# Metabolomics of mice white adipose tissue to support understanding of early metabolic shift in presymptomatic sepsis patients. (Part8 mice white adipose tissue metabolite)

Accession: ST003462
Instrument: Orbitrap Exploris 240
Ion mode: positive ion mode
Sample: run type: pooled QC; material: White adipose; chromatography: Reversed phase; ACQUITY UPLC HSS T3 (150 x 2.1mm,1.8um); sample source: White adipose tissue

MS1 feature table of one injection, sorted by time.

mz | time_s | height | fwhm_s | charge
535.064 | 374 | 8.5e5 | 3 | 2
647.397 | 374 | 2.8e5 | 3 | 3
374.238 | 374 | 2.5e5 | 4 | -
549.986 | 374 | 2.1e5 | 3 | 3
432.280 | 374 | 1.9e5 | 3 | -
722.159 | 374 | 1.2e5 | 3 | -
641.547 | 374 | 1.2e5 | 5 | -
480.036 | 374 | 1.2e5 | 4 | -
481.537 | 374 | 1.1e5 | 3 | -
506.278 | 374 | 1.1e5 | 3 | 3
769.653 | 374 | 9.1e4 | 3 | -
500.356 | 375 | 4.5e5 | 2 | -
250.681 | 375 | 3.1e5 | 2 | -
263.141 | 375 | 2.8e5 | 5 | -
451.267 | 375 | 1.9e5 | 3 | -
529.651 | 375 | 1.5e5 | 3 | -
312.153 | 375 | 1.4e5 | 3 | -
725.663 | 375 | 1.3e5 | 3 | -
725.913 | 375 | 1.2e5 | 3 | -
722.413 | 375 | 1.1e5 | 3 | -
304.187 | 375 | 1.0e5 | 2 | -
580.731 | 375 | 1.0e5 | 3 | -
580.933 | 375 | 9.8e4 | 3 | -
876.898 | 375 | 9.5e4 | 3 | -
147.076 | 375 | 9.3e4 | 5 | -
332.182 | 375 | 8.1e4 | 6 | -
261.127 | 376 | 9.0e5 | 3 | -
295.129 | 376 | 4.8e5 | 3 | -
277.118 | 376 | 4.7e5 | 3 | -
372.186 | 376 | 3.4e5 | 3 | -
314.208 | 376 | 1.7e5 | 3 | -
877.099 | 376 | 8.2e4 | 4 | -
508.272 | 376 | 4.3e5 | 3 | 3
187.144 | 376 | 1.7e5 | 3 | -
170.118 | 376 | 1.2e5 | 3 | -
133.076 | 377 | 5.2e5 | 3 | -
209.138 | 377 | 4.6e5 | 3 | -
281.113 | 377 | 3.2e5 | 3 | -
605.329 | 377 | 7.2e4 | 3 | -
359.229 | 378 | 3.7e5 | 3 | 1
577.770 | 378 | 2.7e5 | 3 | 2
709.357 | 378 | 1.5e5 | 3 | 2
320.164 | 378 | 1.3e5 | 3 | -
381.211 | 378 | 1.1e5 | 3 | -
560.665 | 378 | 1.0e5 | 3 | -
122.096 | 378 | 5.6e5 | 3 | -
330.212 | 378 | 1.9e5 | 3 | -
527.355 | 378 | 1.7e5 | 3 | -
197.066 | 378 | 1.3e5 | 4 | -
183.050 | 378 | 1.1e5 | 5 | -
500.584 | 378 | 1.0e5 | 3 | -
191.017 | 378 | 8.1e4 | 3 | -
358.207 | 379 | 7.8e5 | 3 | -
294.861 | 379 | 4.0e5 | 3 | 3
227.175 | 379 | 3.4e5 | 5 | 1
302.207 | 379 | 2.0e5 | 3 | -
341.181 | 379 | 1.6e5 | 3 | -
502.336 | 379 | 1.3e5 | 3 | -
409.208 | 379 | 1.2e5 | 3 | -
215.093 | 379 | 1.0e5 | 45 | -
513.249 | 380 | 7.3e5 | 3 | 2
217.155 | 380 | 5.9e5 | 3 | -
253.152 | 380 | 4.6e5 | 3 | -
554.312 | 380 | 3.6e5 | 3 | 3
792.077 | 380 | 2.8e5 | 3 | -
169.086 | 380 | 2.7e5 | 4 | -
673.039 | 380 | 2.3e5 | 3 | 3
368.229 | 380 | 2.2e5 | 2 | -
308.161 | 380 | 2.0e5 | 3 | -
791.911 | 380 | 1.8e5 | 3 | 3
792.412 | 380 | 1.8e5 | 3 | -
950.291 | 380 | 1.8e5 | 3 | -
72.081 | 380 | 1.8e5 | 4 | -
584.332 | 380 | 1.6e5 | 2 | 3
187.096 | 380 | 1.4e5 | 3 | -
950.492 | 380 | 1.4e5 | 3 | -
213.160 | 380 | 1.3e5 | 16 | -
950.692 | 380 | 1.2e5 | 3 | -
204.123 | 380 | 1.2e5 | 3 | -
794.414 | 380 | 3.3e5 | 3 | -
794.246 | 380 | 2.8e5 | 3 | 3
295.165 | 380 | 2.6e5 | 3 | -
953.094 | 380 | 2.2e5 | 3 | -
794.747 | 380 | 2.2e5 | 3 | -
380.218 | 380 | 1.6e5 | 3 | -
578.774 | 380 | 1.6e5 | 3 | 2
199.144 | 380 | 1.5e5 | 4 | -
685.647 | 380 | 1.2e5 | 3 | -
388.233 | 380 | 1.1e5 | 3 | -
165.091 | 380 | 1.1e5 | 9 | -
460.313 | 380 | 1.0e5 | 4 | -
152.020 | 380 | 9.5e4 | 3 | -
540.029 | 380 | 9.4e4 | 6 | 3
266.148 | 380 | 8.6e4 | 3 | -
405.524 | 380 | 8.6e4 | 5 | -
267.144 | 380 | 8.4e4 | 3 | -
569.976 | 381 | 4.9e5 | 3 | 3
278.186 | 381 | 4.4e5 | 3 | 2
183.102 | 381 | 4.4e5 | 5 | -
953.294 | 381 | 2.7e5 | 3 | -
259.105 | 381 | 2.6e5 | 3 | -
269.095 | 381 | 2.2e5 | 3 | -
372.213 | 381 | 1.8e5 | 2 | -
239.137 | 381 | 1.6e5 | 4 | -
465.728 | 381 | 9.0e4 | 3 | -
393.214 | 381 | 8.7e4 | 3 | -
405.273 | 381 | 7.4e4 | 5 | -
597.104 | 382 | 3.2e5 | 3 | 2
573.813 | 382 | 3.0e5 | 3 | 1
418.265 | 382 | 2.4e5 | 4 | -
172.133 | 382 | 2.1e5 | 4 | -
764.207 | 382 | 1.8e5 | 3 | -
763.957 | 382 | 1.7e5 | 3 | 2
583.535 | 382 | 1.6e5 | 3 | -
450.614 | 382 | 1.6e5 | 3 | 3
729.167 | 382 | 1.3e5 | 3 | -
671.390 | 382 | 1.3e5 | 3 | -
696.371 | 382 | 1.2e5 | 3 | 3
397.262 | 382 | 1.1e5 | 3 | -
725.413 | 382 | 1.1e5 | 3 | -
580.732 | 382 | 9.6e4 | 3 | -
522.801 | 382 | 7.3e4 | 3 | -
503.325 | 382 | 5.2e5 | 3 | 1
597.355 | 382 | 4.0e5 | 3 | 2
252.166 | 382 | 3.0e5 | 3 | -
795.804 | 382 | 2.9e5 | 3 | 3
726.895 | 382 | 2.6e5 | 3 | 2
156.138 | 382 | 2.4e5 | 3 | -
577.298 | 382 | 2.2e5 | 3 | -
167.107 | 382 | 1.7e5 | 19 | -
671.642 | 382 | 1.4e5 | 3 | -
395.727 | 382 | 1.4e5 | 3 | -
225.110 | 382 | 1.1e5 | 7 | -
500.356 | 382 | 1.1e5 | 3 | -
456.744 | 382 | 1.1e5 | 3 | -
725.662 | 382 | 7.7e4 | 3 | -
265.155 | 383 | 6.0e5 | 3 | -
461.926 | 383 | 2.0e5 | 3 | 3
398.194 | 383 | 9.5e4 | 3 | -
188.152 | 384 | 5.4e5 | 3 | -
632.304 | 384 | 5.1e5 | 3 | 1
395.750 | 384 | 4.8e5 | 3 | 2
253.164 | 384 | 4.7e5 | 3 | -
634.315 | 384 | 4.2e5 | 3 | 3
416.228 | 384 | 4.1e5 | 3 | 1
416.213 | 384 | 2.9e5 | 3 | -
360.729 | 384 | 2.5e5 | 3 | -
333.156 | 384 | 2.1e5 | 3 | -
393.745 | 384 | 2.1e5 | 3 | 2
433.225 | 384 | 2.0e5 | 2 | -
199.097 | 384 | 8.7e4 | 7 | -
403.219 | 384 | 8.1e4 | 3 | -
366.202 | 384 | 7.7e4 | 4 | -
379.221 | 384 | 2.3e5 | 2 | -
102.091 | 384 | 1.4e5 | 11 | -
574.649 | 385 | 5.0e5 | 3 | 3
657.888 | 385 | 2.1e5 | 3 | -
202.084 | 385 | 1.7e5 | 3 | -
419.775 | 385 | 1.7e5 | 3 | 2
163.075 | 385 | 1.4e5 | 3 | -
687.333 | 385 | 1.4e5 | 3 | -
121.065 | 385 | 7.8e4 | 5 | -
302.207 | 386 | 2.7e5 | 4 | -
306.145 | 386 | 2.3e5 | 3 | -
740.434 | 386 | 1.8e5 | 3 | -
729.413 | 386 | 1.8e5 | 3 | -
278.232 | 386 | 1.5e5 | 4 | -
324.189 | 386 | 1.3e5 | 4 | -
650.859 | 386 | 1.0e5 | 3 | -
211.144 | 386 | 9.2e4 | 4 | -
461.577 | 386 | 7.7e4 | 3 | -
713.393 | 386 | 7.1e4 | 5 | -
559.314 | 386 | 6.1e5 | 3 | 3
358.222 | 386 | 3.5e5 | 2 | -
614.664 | 386 | 2.9e5 | 3 | 3
703.128 | 386 | 1.6e5 | 3 | -
691.862 | 386 | 1.4e5 | 4 | -
408.709 | 386 | 1.2e5 | 3 | -
805.473 | 386 | 1.2e5 | 3 | 2
702.877 | 386 | 1.1e5 | 3 | 2
645.952 | 386 | 9.3e4 | 3 | -
407.229 | 386 | 7.8e4 | 3 | -
664.008 | 386 | 7.8e4 | 3 | 3
346.216 | 387 | 3.8e5 | 3 | 2
81.070 | 387 | 3.4e5 | 3 | -
129.055 | 387 | 2.5e5 | 3 | -
105.033 | 387 | 2.4e5 | 3 | -
728.698 | 387 | 2.2e5 | 2 | -
672.010 | 387 | 1.8e5 | 3 | 3
101.060 | 387 | 1.6e5 | 5 | -
374.239 | 387 | 1.6e5 | 3 | -
609.332 | 387 | 1.3e5 | 3 | -
430.209 | 387 | 1.2e5 | 3 | -
469.301 | 387 | 9.7e4 | 3 | -
322.915 | 387 | 8.1e4 | 140 | -
767.946 | 388 | 8.5e5 | 3 | 2
104.071 | 388 | 6.7e5 | 3 | -
432.990 | 388 | 4.7e5 | 3 | -
830.423 | 388 | 4.4e5 | 3 | 2
432.739 | 388 | 4.4e5 | 3 | 2
202.180 | 388 | 3.9e5 | 3 | -
830.675 | 388 | 3.6e5 | 3 | -
550.333 | 388 | 2.2e5 | 3 | -
127.075 | 388 | 2.0e5 | 3 | -
216.123 | 388 | 1.6e5 | 3 | -
664.741 | 388 | 1.5e5 | 3 | -
316.223 | 388 | 1.5e5 | 3 | -
202.107 | 388 | 1.5e5 | 3 | -
644.358 | 388 | 1.3e5 | 3 | 2
462.291 | 388 | 1.3e5 | 3 | -
109.065 | 388 | 1.1e5 | 6 | -
729.032 | 388 | 1.1e5 | 3 | -
188.128 | 388 | 1.0e5 | 4 | -
155.107 | 388 | 9.0e4 | 19 | -
583.377 | 388 | 5.4e5 | 5 | 2
733.903 | 388 | 4.5e5 | 3 | 2
421.256 | 388 | 4.3e5 | 3 | -
156.102 | 388 | 2.6e5 | 3 | -
389.588 | 388 | 2.4e5 | 5 | 3
174.112 | 388 | 8.9e4 | 3 | -
658.360 | 389 | 2.8e5 | 3 | -
328.197 | 389 | 1.7e5 | 3 | -
460.239 | 389 | 1.7e5 | 3 | -
359.229 | 389 | 1.7e5 | 3 | -
650.358 | 389 | 1.4e5 | 4 | 3
222.149 | 389 | 1.3e5 | 5 | -
430.302 | 389 | 8.6e4 | 3 | -
205.083 | 390 | 7.2e5 | 4 | 1
371.228 | 390 | 6.3e5 | 3 | -
573.817 | 390 | 5.4e5 | 3 | 2
276.134 | 390 | 4.4e5 | 3 | -
536.299 | 390 | 3.2e5 | 3 | 2
450.761 | 390 | 2.2e5 | 3 | -
158.118 | 390 | 1.4e5 | 7 | -
576.307 | 390 | 1.4e5 | 3 | 2
564.316 | 390 | 1.4e5 | 3 | -
624.344 | 390 | 1.3e5 | 3 | -
528.952 | 390 | 1.3e5 | 3 | 3
611.801 | 390 | 1.0e5 | 3 | -
430.244 | 390 | 6.6e5 | 3 | -
559.672 | 390 | 3.4e5 | 3 | 3
141.091 | 390 | 1.2e5 | 14 | -
558.320 | 390 | 1.1e5 | 3 | -
794.699 | 390 | 9.1e4 | 3 | -
179.128 | 390 | 9.0e4 | 7 | -
218.139 | 390 | 8.0e4 | 5 | -
90.977 | 390 | 7.9e4 | 30 | -
586.831 | 391 | 7.5e5 | 3 | 2
472.324 | 391 | 4.4e5 | 3 | -
145.086 | 391 | 3.6e5 | 3 | -
185.078 | 391 | 3.1e5 | 3 | -
646.035 | 391 | 3.0e5 | 3 | 3
683.854 | 391 | 2.3e5 | 3 | 2
825.973 | 391 | 9.6e4 | 4 | -
249.157 | 391 | 8.5e4 | 3 | -
200.128 | 391 | 7.8e4 | 13 | -
695.384 | 391 | 7.4e4 | 5 | -
759.380 | 391 | 7.2e4 | 3 | -
446.260 | 392 | 6.5e5 | 3 | 1
243.170 | 392 | 4.3e5 | 3 | -
387.260 | 392 | 4.3e5 | 5 | -
287.137 | 392 | 3.4e5 | 3 | -
414.249 | 392 | 3.3e5 | 3 | -
401.287 | 392 | 2.5e5 | 3 | -
636.358 | 392 | 2.2e5 | 3 | -
166.086 | 392 | 1.7e5 | 3 | -
666.430 | 392 | 1.5e5 | 3 | -
409.242 | 392 | 1.2e5 | 3 | -
657.675 | 392 | 1.2e5 | 3 | 3
191.128 | 392 | 7.9e4 | 6 | -
174.149 | 392 | 6.1e5 | 3 | -
297.127 | 392 | 3.7e5 | 3 | -
334.177 | 392 | 2.4e5 | 5 | -
314.218 | 392 | 1.8e5 | 3 | -
297.191 | 392 | 1.5e5 | 3 | -
99.044 | 392 | 1.4e5 | 5 | -
160.133 | 392 | 1.3e5 | 3 | -
154.123 | 392 | 1.3e5 | 3 | -
357.214 | 392 | 1.1e5 | 2 | -
506.316 | 392 | 1.1e5 | 3 | -
625.337 | 392 | 9.2e4 | 3 | -
579.287 | 392 | 7.5e4 | 3 | -
702.373 | 393 | 5.3e5 | 3 | 2
791.649 | 393 | 4.6e5 | 3 | -
791.398 | 393 | 4.4e5 | 3 | 2
195.088 | 393 | 2.9e5 | 3 | -
791.147 | 393 | 2.4e5 | 3 | -
787.913 | 393 | 2.0e5 | 2 | 2
601.288 | 393 | 1.8e5 | 3 | -
418.265 | 393 | 1.4e5 | 3 | -
408.213 | 393 | 1.4e5 | 3 | -
682.631 | 393 | 1.2e5 | 3 | -
682.380 | 393 | 1.1e5 | 3 | -
217.107 | 393 | 1.1e5 | 4 | -
164.984 | 393 | 9.4e4 | 64 | -
703.879 | 393 | 7.3e4 | 3 | -
503.325 | 394 | 6.0e5 | 3 | 1
252.166 | 394 | 5.8e5 | 3 | 2
372.202 | 394 | 3.6e5 | 3 | -
670.343 | 394 | 2.3e5 | 3 | 2
253.164 | 394 | 2.0e5 | 3 | -
345.213 | 394 | 1.6e5 | 5 | -
213.073 | 394 | 1.4e5 | 3 | -
111.092 | 394 | 1.2e5 | 67 | -
173.961 | 394 | 7.7e4 | 67 | -
478.272 | 394 | 4.6e5 | 3 | 1
631.203 | 394 | 4.2e5 | 3 | -
631.036 | 394 | 3.7e5 | 3 | 3
670.592 | 394 | 3.0e5 | 3 | 2
757.443 | 394 | 2.7e5 | 3 | -
757.041 | 394 | 2.4e5 | 3 | -
757.243 | 394 | 2.3e5 | 3 | -
631.537 | 394 | 1.9e5 | 3 | -
893.453 | 394 | 1.8e5 | 3 | 3
504.265 | 394 | 1.7e5 | 3 | -
757.644 | 394 | 1.6e5 | 2 | -
541.032 | 394 | 1.1e5 | 3 | -
756.841 | 394 | 1.1e5 | 3 | -
304.166 | 395 | 9.0e5 | 3 | -
251.139 | 395 | 5.1e5 | 3 | 1
231.170 | 395 | 4.8e5 | 3 | -
332.218 | 395 | 3.2e5 | 3 | -
359.211 | 395 | 2.2e5 | 3 | -
415.253 | 395 | 1.5e5 | 3 | -
519.800 | 395 | 1.4e5 | 3 | -
410.194 | 395 | 8.8e4 | 3 | -
201.123 | 395 | 8.8e4 | 4 | -
329.150 | 396 | 5.9e5 | 3 | -
243.170 | 396 | 3.9e5 | 3 | -
772.438 | 396 | 2.0e5 | 3 | -
772.326 | 396 | 1.2e5 | 4 | 3
511.793 | 396 | 5.0e5 | 3 | 2
302.207 | 396 | 3.2e5 | 3 | -
86.096 | 396 | 3.0e5 | 3 | -
267.168 | 396 | 2.6e5 | 3 | -
372.223 | 396 | 2.1e5 | 3 | -
314.217 | 396 | 2.0e5 | 3 | -
489.275 | 396 | 1.7e5 | 3 | -
417.235 | 396 | 1.6e5 | 3 | -
690.373 | 396 | 1.4e5 | 2 | 3
547.282 | 396 | 1.2e5 | 3 | -
879.618 | 396 | 1.0e5 | 3 | -
97.065 | 396 | 9.8e4 | 11 | -
868.864 | 396 | 8.1e4 | 4 | -
331.989 | 397 | 8.5e5 | 3 | 3
490.286 | 397 | 5.8e5 | 3 | -
274.176 | 397 | 4.9e5 | 3 | -
336.192 | 397 | 4.1e5 | 3 | -
373.281 | 397 | 3.8e5 | 5 | -
497.480 | 397 | 3.0e5 | 3 | 2
433.748 | 397 | 2.9e5 | 3 | -
358.174 | 397 | 2.8e5 | 3 | -
782.219 | 397 | 2.7e5 | 4 | -
225.160 | 397 | 2.7e5 | 3 | -
581.334 | 397 | 2.6e5 | 3 | -
849.101 | 397 | 2.4e5 | 3 | 3
418.209 | 397 | 2.2e5 | 3 | -
393.213 | 397 | 1.6e5 | 3 | -
256.166 | 397 | 1.5e5 | 3 | -
257.150 | 397 | 1.5e5 | 3 | -
781.996 | 397 | 1.5e5 | 3 | 3
637.078 | 397 | 1.4e5 | 3 | -
879.743 | 397 | 1.2e5 | 3 | -
879.869 | 397 | 1.1e5 | 3 | -
774.103 | 397 | 1.1e5 | 3 | -
756.398 | 397 | 1.0e5 | 3 | -
781.885 | 397 | 1.0e5 | 3 | -
99.080 | 397 | 8.9e4 | 4 | -
187.096 | 398 | 5.3e5 | 3 | -
518.801 | 398 | 4.3e5 | 3 | -
171.101 | 398 | 2.8e5 | 9 | -
233.149 | 398 | 2.2e5 | 4 | -
495.767 | 398 | 1.7e5 | 3 | -
209.078 | 398 | 1.5e5 | 3 | -
111.080 | 398 | 1.2e5 | 3 | -
123.080 | 398 | 1.1e5 | 4 | -
204.123 | 398 | 1.1e5 | 3 | -
107.085 | 398 | 7.1e4 | 15 | -
328.223 | 400 | 7.0e5 | 2 | -
604.984 | 400 | 5.1e5 | 3 | 3
635.351 | 400 | 4.5e5 | 2 | -
373.245 | 400 | 4.4e5 | 4 | -
304.175 | 400 | 2.2e5 | 5 | -
479.262 | 400 | 8.6e5 | 3 | -
850.719 | 400 | 6.8e5 | 3 | -
850.466 | 400 | 5.9e5 | 3 | 2
260.081 | 400 | 4.7e5 | 3 | -
203.086 | 400 | 3.9e5 | 3 | -
316.223 | 400 | 3.8e5 | 7 | -
829.461 | 400 | 3.5e5 | 4 | -
338.205 | 400 | 2.9e5 | 4 | -
534.312 | 401 | 6.9e5 | 3 | -
104.963 | 401 | 3.1e5 | 41 | -
136.022 | 401 | 2.8e5 | 4 | -
100.112 | 401 | 1.6e5 | 81 | -
872.783 | 402 | 6.3e5 | 3 | -
217.154 | 402 | 6.2e5 | 4 | -
685.907 | 402 | 5.9e5 | 3 | -
686.659 | 402 | 3.5e5 | 3 | -
483.646 | 402 | 3.2e5 | 5 | 3
